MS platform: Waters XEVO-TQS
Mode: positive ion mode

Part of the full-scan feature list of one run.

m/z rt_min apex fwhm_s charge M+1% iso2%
430.284 3.86 4.6e7 14 - - -
373.762 3.86 4.6e7 10 - - -
408.482 3.86 4.6e7 10 - - -
408.293 3.86 4.6e7 10 - - -
408.545 3.86 4.6e7 10 - - -
408.041 3.86 4.5e7 10 - - -
430.221 3.86 4.5e7 14 - - -
407.978 3.86 4.5e7 10 - - -
430.473 3.86 4.4e7 14 - - -
325.997 3.89 1.3e8 10 - - -
326.375 3.89 1.3e8 10 2 45 -
326.312 3.89 1.3e8 10 2 48 -
326.249 3.89 1.3e8 10 2 54 -
326.186 3.89 1.3e8 10 - - -
326.123 3.89 1.3e8 10 - - -
326.060 3.89 1.3e8 10 - - -
326.564 3.89 1.3e8 10 2 46 -
326.438 3.89 1.3e8 10 2 47 -
326.501 3.89 1.3e8 10 2 44 -
387.814 3.89 1.3e8 12 - - -
387.877 3.89 1.3e8 12 - - -
387.940 3.89 1.3e8 12 - - -
388.003 3.89 1.3e8 14 - - -
388.066 3.89 1.3e8 14 - - -
388.129 3.89 1.3e8 14 - - -
388.192 3.89 1.3e8 18 - - -
388.255 3.89 1.3e8 14 2 55 -
388.318 3.89 1.3e8 14 2 53 -
388.381 3.89 1.3e8 14 2 50 -
388.444 3.89 1.3e8 14 2 50 -
388.507 3.89 1.3e8 14 2 49 -
388.570 3.89 1.3e8 12 2 49 -
325.934 3.89 1.3e8 10 - - -
325.871 3.89 1.3e8 8 - - -
387.751 3.89 1.3e8 12 - - -
388.633 3.89 1.3e8 8 2 51 -
326.627 3.89 1.3e8 8 2 46 -
325.808 3.89 1.3e8 8 - - -
388.696 3.89 1.1e8 8 2 63 -
325.745 3.89 1.1e8 8 - - -
387.688 3.89 1.1e8 10 - - -
326.690 3.89 1.0e8 8 2 58 -
346.288 3.89 9.8e7 12 2 29 -
346.162 3.89 9.6e7 12 2 44 -
346.351 3.89 9.6e7 12 2 29 -
346.225 3.89 9.5e7 12 2 34 -
346.036 3.89 9.2e7 12 - - -
346.414 3.89 9.2e7 12 2 30 -
346.099 3.89 9.0e7 12 2 62 -
345.973 3.89 9.0e7 12 - - -
346.477 3.89 8.6e7 12 2 35 -
345.847 3.89 8.5e7 12 - - -
345.910 3.89 8.1e7 12 - - -
345.784 3.89 7.7e7 12 - - -
346.540 3.89 7.2e7 12 2 39 -
389.263 3.89 7.0e7 8 - - -
345.721 3.89 7.0e7 12 - - -
389.389 3.89 6.7e7 8 - - -
389.452 3.89 6.7e7 8 - - -
389.326 3.89 6.6e7 8 - - -
327.258 3.89 6.3e7 10 - - -
389.515 3.89 6.2e7 8 - - -
325.682 3.89 5.7e7 6 - - -
345.658 3.89 5.7e7 12 - - -
389.578 3.89 5.6e7 8 - - -
327.321 3.89 5.5e7 12 - - -
327.384 3.89 5.3e7 14 - - -
327.447 3.89 5.0e7 14 - - -
327.510 3.89 4.9e7 8 - - -
361.979 3.93 1.3e8 108 - - -
361.916 3.93 1.3e8 134 - - -
361.853 3.93 1.3e8 142 - - -
362.420 3.93 1.3e8 110 2 29 -
362.357 3.93 1.3e8 110 2 38 -
362.294 3.93 1.3e8 112 2 47 -
362.231 3.93 1.3e8 110 2 72 -
362.168 3.93 1.3e8 110 - - -
362.105 3.93 1.3e8 110 - - -
362.042 3.93 1.3e8 110 - - -
361.601 3.93 1.3e8 626 - - -
361.790 3.93 1.3e8 329 - - -
361.727 3.93 1.3e8 429 - - -
361.664 3.93 1.3e8 568 - - -
362.546 3.93 1.3e8 98 2 24 -
362.483 3.93 1.3e8 108 2 25 -
268.148 3.93 1.3e8 34 2 32 -
268.085 3.93 1.2e8 34 2 55 -
359.584 3.93 1.2e8 102 - - -
267.959 3.93 1.1e8 32 - - -
267.896 3.93 1.1e8 34 - - -
267.833 3.93 9.9e7 28 - - -
267.706 3.93 7.8e7 26 - - -
333.685 3.96 1.3e8 594 - - -
333.811 3.96 1.3e8 499 - - -
333.748 3.96 1.3e8 539 - - -
362.609 3.96 1.3e8 74 2 23 -
362.672 3.96 1.3e8 54 2 25 -
268.274 3.96 1.3e8 34 - - -
268.337 3.96 1.2e8 36 - - -
268.211 3.96 1.2e8 36 2 26 -
268.400 3.96 1.2e8 34 - - -
268.022 3.96 1.2e8 36 - - -
268.463 3.96 1.2e8 34 - - -
268.526 3.96 9.6e7 28 - - -
267.769 3.96 8.5e7 28 - - -
333.874 3.99 1.3e8 481 - - -
240.167 3.99 1.3e8 70 2 46 -
240.230 3.99 1.3e8 70 2 36 -
240.293 3.99 1.3e8 68 2 29 -
240.356 3.99 1.3e8 68 2 30 -
240.419 3.99 1.3e8 66 2 33 -
240.482 3.99 1.3e8 60 2 31 -
240.104 3.99 1.3e8 68 - - -
239.852 3.99 1.3e8 64 - - -
239.915 3.99 1.3e8 66 - - -
239.978 3.99 1.3e8 58 - - -
240.041 3.99 1.3e8 70 - - -
333.937 3.99 1.3e8 413 - - -
334.378 3.99 1.3e8 459 2 33 -
334.441 3.99 1.3e8 451 2 29 -
334.504 3.99 1.3e8 377 2 27 -
334.567 3.99 1.3e8 134 2 29 -
334.000 3.99 1.3e8 415 - - -
334.126 3.99 1.3e8 435 - - -
334.189 3.99 1.3e8 455 - - -
334.252 3.99 1.3e8 441 2 61 -
334.063 3.99 1.3e8 423 - - -
334.315 3.99 1.3e8 459 2 46 -
304.887 4.03 1.3e8 279 - - -
304.824 4.03 1.3e8 335 - - -
304.761 4.03 1.3e8 357 - - -
304.698 4.03 1.3e8 483 - - -
304.635 4.03 1.3e8 529 - - -
304.572 4.03 1.3e8 588 - - -
305.139 4.03 1.3e8 343 - - -
305.076 4.03 1.3e8 335 - - -
305.013 4.03 1.3e8 289 - - -
304.950 4.03 1.3e8 279 - - -
303.690 4.03 1.3e8 588 - - -
304.509 4.03 1.3e8 632 - - -
303.879 4.03 1.3e8 642 - - -
303.816 4.03 1.3e8 638 - - -
303.753 4.03 1.3e8 618 - - -
303.942 4.03 1.3e8 660 - - -
305.328 4.03 1.3e8 335 - - -
305.265 4.03 1.3e8 333 - - -
305.202 4.03 1.3e8 349 - - -
305.454 4.03 1.3e8 301 - - -
305.391 4.03 1.3e8 333 - - -
305.517 4.03 1.3e8 130 - - -
334.630 4.03 1.3e8 92 2 27 -
334.693 4.03 1.2e8 56 2 32 -
91.175 4.03 9.2e7 26 - - -
91.238 4.03 8.9e7 26 - - -
91.112 4.03 8.8e7 30 - - -
91.049 4.03 8.6e7 32 - - -
90.986 4.03 8.2e7 32 - - -
90.860 4.03 7.7e7 64 - - -
91.301 4.03 7.7e7 28 - - -
90.797 4.03 7.3e7 64 - - -
90.608 4.03 5.6e7 62 - - -
91.364 4.03 4.8e7 50 - - -
331.606 4.06 1.3e8 632 - - -
239.789 4.06 1.3e8 50 - - -
305.580 4.06 1.3e8 94 - - -
239.726 4.06 1.3e8 42 - - -
240.545 4.06 1.3e8 40 2 32 -
239.663 4.06 9.6e7 46 - - -
240.608 4.06 8.9e7 30 - - -
90.923 4.06 8.7e7 32 - - -
331.543 4.06 7.9e7 100 - - -
90.734 4.06 7.1e7 64 - - -
90.671 4.06 6.5e7 64 - - -
241.238 4.06 5.1e7 28 - - -
241.301 4.06 4.9e7 28 - - -
241.175 4.06 4.8e7 28 - - -
241.112 4.06 4.7e7 28 2 32 -
241.364 4.06 4.7e7 30 - - -
212.185 4.06 4.7e7 28 - - -
241.427 4.06 4.6e7 30 - - -
305.643 4.09 1.3e8 64 - - -
306.525 4.09 4.8e7 40 - - -
212.122 4.09 4.7e7 30 - - -
212.248 4.09 4.5e7 30 - - -
211.996 4.09 4.4e7 28 - - -
459.205 4.13 1.3e8 128 - - -
459.142 4.16 1.3e8 126 - - -
459.394 4.16 1.3e8 128 - - -
303.627 4.16 1.3e8 493 - - -
486.740 4.16 1.3e8 136 - - -
486.677 4.20 1.3e8 162 - - -
459.457 4.23 1.3e8 128 - - -
459.331 4.23 1.3e8 128 - - -
459.520 4.26 1.3e8 128 - - -
458.890 4.26 1.3e8 130 - - -
459.268 4.26 1.3e8 128 - - -
459.205 4.26 1.3e8 128 - - -
458.953 4.30 1.3e8 126 - - -
459.142 4.33 1.3e8 126 - - -
348.368 4.33 5.2e7 30 - - -
348.305 4.33 5.2e7 34 - - -
348.242 4.33 5.2e7 34 - - -
348.179 4.33 4.8e7 38 2 43 -
347.927 4.33 4.6e7 34 - - -
362.231 4.36 1.3e8 110 - - -
348.431 4.36 5.2e7 32 - - -
348.116 4.36 5.0e7 34 2 53 -
347.989 4.36 5.0e7 32 - - -
348.053 4.36 4.8e7 34 - - -
348.494 4.36 4.7e7 32 - - -
362.420 4.40 1.3e8 110 - - -
459.457 4.50 1.3e8 128 - - -
459.142 4.50 1.3e8 126 - - -
459.394 4.50 1.3e8 128 - - -
457.756 4.50 1.3e8 335 - - -
459.268 4.53 1.3e8 128 - - -
362.294 4.53 1.3e8 112 - - -
362.231 4.53 1.3e8 110 - - -
476.029 4.53 4.8e7 10 2 62 -
476.092 4.53 4.7e7 10 - - -
476.218 4.53 4.7e7 10 - - -
476.155 4.53 4.7e7 10 - - -
476.281 4.53 4.6e7 10 - - -
475.966 4.53 4.5e7 10 2 81 -
486.740 4.56 1.3e8 136 - - -
113.992 4.70 8.8e7 30 - - -
114.055 4.70 8.8e7 32 - - -
114.118 4.70 8.7e7 30 - - -
113.929 4.70 8.6e7 30 - - -
113.866 4.70 8.5e7 30 - - -
114.181 4.70 8.1e7 32 - - -
113.803 4.70 8.0e7 30 - - -
113.740 4.70 7.9e7 30 - - -
114.244 4.70 7.9e7 28 - - -
113.613 4.70 6.8e7 28 - - -
113.677 4.70 6.5e7 32 - - -
114.307 4.70 6.5e7 32 - - -
114.370 4.70 4.4e7 30 - - -
113.550 4.73 5.1e7 32 - - -
300.098 4.83 4.5e7 8 - - -
97.037 4.86 5.9e7 22 - - -
97.100 4.86 5.9e7 24 - - -
96.911 4.86 5.9e7 22 - - -
97.226 4.86 5.8e7 24 - - -
96.974 4.86 5.8e7 20 - - -
97.163 4.86 5.6e7 22 - - -
96.722 4.86 5.5e7 20 - - -
96.848 4.86 5.3e7 20 - - -
96.785 4.86 5.0e7 20 - - -
97.289 4.86 5.0e7 22 - - -
96.658 4.86 4.7e7 22 - - -
272.181 4.93 8.3e7 8 - - -
272.244 4.93 8.2e7 8 - - -
272.055 4.93 8.1e7 8 - - -
272.370 4.93 7.9e7 8 - - -
271.992 4.93 7.9e7 8 - - -
272.307 4.93 7.8e7 8 - - -
271.866 4.93 7.1e7 8 - - -
271.929 4.93 7.1e7 8 - - -
458.764 5.00 1.3e8 160 - - -
304.887 5.00 1.3e8 279 - - -
485.921 5.00 1.3e8 162 - - -
124.202 5.00 4.4e7 12 - - -
334.504 5.06 1.3e8 377 - - -
123.824 5.06 4.4e7 14 - - -
486.173 5.23 1.3e8 367 - - -
486.236 5.23 1.3e8 375 - - -
486.362 5.23 1.3e8 375 - - -
486.425 5.23 1.3e8 375 - - -
486.488 5.23 1.3e8 377 - - -
304.698 5.33 1.3e8 483 - - -
486.173 5.37 1.3e8 367 - - -
458.575 5.83 1.3e8 459 - - -
458.575 5.97 1.3e8 459 - - -
458.512 5.97 1.3e8 461 - - -
458.134 6.00 1.3e8 459 - - -
458.008 6.00 1.3e8 457 - - -
451.959 6.27 7.8e7 6 - - -
451.833 6.27 7.7e7 6 2 62 -
451.770 6.27 7.7e7 6 2 79 -
452.022 6.27 7.6e7 6 - - -
451.896 6.27 7.5e7 6 2 49 -
452.085 6.27 7.4e7 6 - - -
451.707 6.27 7.1e7 6 - - -
452.148 6.27 7.1e7 6 - - -
132.081 6.27 7.1e7 8 - - -
131.892 6.27 7.0e7 8 - - -
452.211 6.27 7.0e7 6 - - -
132.018 6.27 6.9e7 8 - - -
131.829 6.27 6.8e7 8 - - -
451.644 6.27 6.8e7 6 - - -
131.955 6.27 6.7e7 8 - - -
132.207 6.27 6.7e7 8 - - -
132.144 6.27 6.6e7 8 - - -
451.581 6.27 6.4e7 6 - - -
132.270 6.27 6.4e7 8 - - -
131.766 6.27 6.3e7 8 - - -
131.703 6.27 6.0e7 8 - - -
451.455 6.27 5.6e7 6 - - -
451.518 6.27 5.6e7 6 - - -
131.640 6.27 5.5e7 8 - - -
131.577 6.27 5.1e7 8 - - -
132.333 6.27 5.0e7 8 - - -
333.685 6.33 1.3e8 594 - - -
304.572 6.33 1.3e8 588 - - -
361.664 6.33 1.3e8 568 - - -
458.449 6.37 1.3e8 461 - - -
458.386 6.37 1.3e8 461 - - -
458.071 6.37 1.3e8 459 - - -
458.197 6.37 1.3e8 461 - - -
458.134 6.37 1.3e8 459 - - -
458.323 6.40 1.3e8 463 - - -
458.260 6.40 1.3e8 459 - - -
458.512 6.43 1.3e8 461 - - -
458.008 6.57 1.3e8 457 - - -
304.635 6.57 1.3e8 529 - - -
458.575 6.60 1.3e8 459 - - -
333.748 6.67 1.3e8 539 - - -
458.134 6.84 1.3e8 459 - - -
333.748 6.87 1.3e8 539 - - -
458.449 6.97 1.3e8 461 - - -
458.386 6.97 1.3e8 461 - - -
458.260 6.97 1.3e8 459 - - -
458.071 6.97 1.3e8 459 - - -
458.134 6.97 1.3e8 459 - - -
132.270 7.07 1.3e8 10 - - -
132.333 7.07 1.3e8 10 - - -
132.207 7.07 1.3e8 10 - - -
131.892 7.07 1.3e8 10 - - -
131.955 7.07 1.3e8 10 - - -
132.018 7.07 1.3e8 10 - - -
132.081 7.07 1.3e8 10 - - -
132.144 7.07 1.3e8 10 - - -
131.829 7.07 1.3e8 10 - - -
131.577 7.07 1.3e8 10 - - -
131.703 7.07 1.3e8 10 - - -
131.640 7.07 1.3e8 10 - - -
131.766 7.07 1.3e8 10 - - -
132.396 7.07 1.3e8 8 - - -
131.514 7.07 1.3e8 8 - - -
319.066 7.14 5.7e7 12 - - -
318.940 7.14 5.6e7 16 2 33 -
318.877 7.14 5.5e7 14 2 54 -
319.192 7.14 5.5e7 14 - - -
319.255 7.14 5.4e7 12 - - -
319.003 7.14 5.4e7 12 2 27 -
319.129 7.14 5.3e7 14 - - -
318.814 7.14 5.2e7 14 - - -
318.751 7.14 5.1e7 14 - - -
318.688 7.14 5.0e7 14 - - -
318.561 7.14 4.7e7 12 - - -
319.318 7.14 4.5e7 14 2 23 -
318.624 7.14 4.5e7 16 - - -
458.512 7.17 1.3e8 461 - - -
458.134 7.17 1.3e8 459 - - -
458.260 7.20 1.3e8 459 - - -
458.575 7.20 1.3e8 459 - - -
458.197 7.20 1.3e8 461 - - -
458.134 7.40 1.3e8 459 - - -
333.685 7.47 1.3e8 594 - - -
264.366 7.50 1.3e8 12 2 48 -
264.303 7.50 1.3e8 12 2 45 -
264.240 7.50 1.3e8 12 2 46 -
263.610 7.50 1.3e8 12 - - -
263.673 7.50 1.3e8 12 - - -
263.736 7.50 1.3e8 12 - - -
263.799 7.50 1.3e8 12 - - -
263.862 7.50 1.3e8 12 - - -
263.988 7.50 1.3e8 12 - - -
264.051 7.50 1.3e8 12 - - -
264.114 7.50 1.3e8 12 - - -
264.177 7.50 1.3e8 12 2 47 -
263.925 7.50 1.3e8 12 - - -
263.547 7.50 1.3e8 12 - - -
258.884 7.50 1.3e8 14 - - -
258.947 7.50 1.3e8 14 - - -
259.010 7.50 1.3e8 14 - - -
259.073 7.50 1.3e8 14 - - -
259.136 7.50 1.3e8 14 - - -
259.199 7.50 1.3e8 14 - - -
259.262 7.50 1.3e8 14 - - -
259.325 7.50 1.3e8 14 - - -
259.388 7.50 1.3e8 12 - - -
259.514 7.50 1.3e8 8 - - -
259.451 7.50 1.3e8 10 - - -
258.821 7.50 1.3e8 14 - - -
258.758 7.50 1.3e8 14 - - -
258.506 7.50 1.3e8 10 - - -
258.569 7.50 1.3e8 12 - - -
258.632 7.50 1.3e8 14 - - -
258.695 7.50 1.3e8 14 - - -
259.577 7.50 1.3e8 8 - - -
259.640 7.50 1.3e8 8 - - -
260.207 7.50 1.3e8 8 - - -
260.144 7.50 1.2e8 8 - - -
260.081 7.50 1.2e8 8 - - -
260.270 7.50 1.2e8 8 - - -
259.955 7.50 1.2e8 8 - - -
260.018 7.50 1.2e8 8 - - -
259.829 7.50 1.1e8 8 - - -
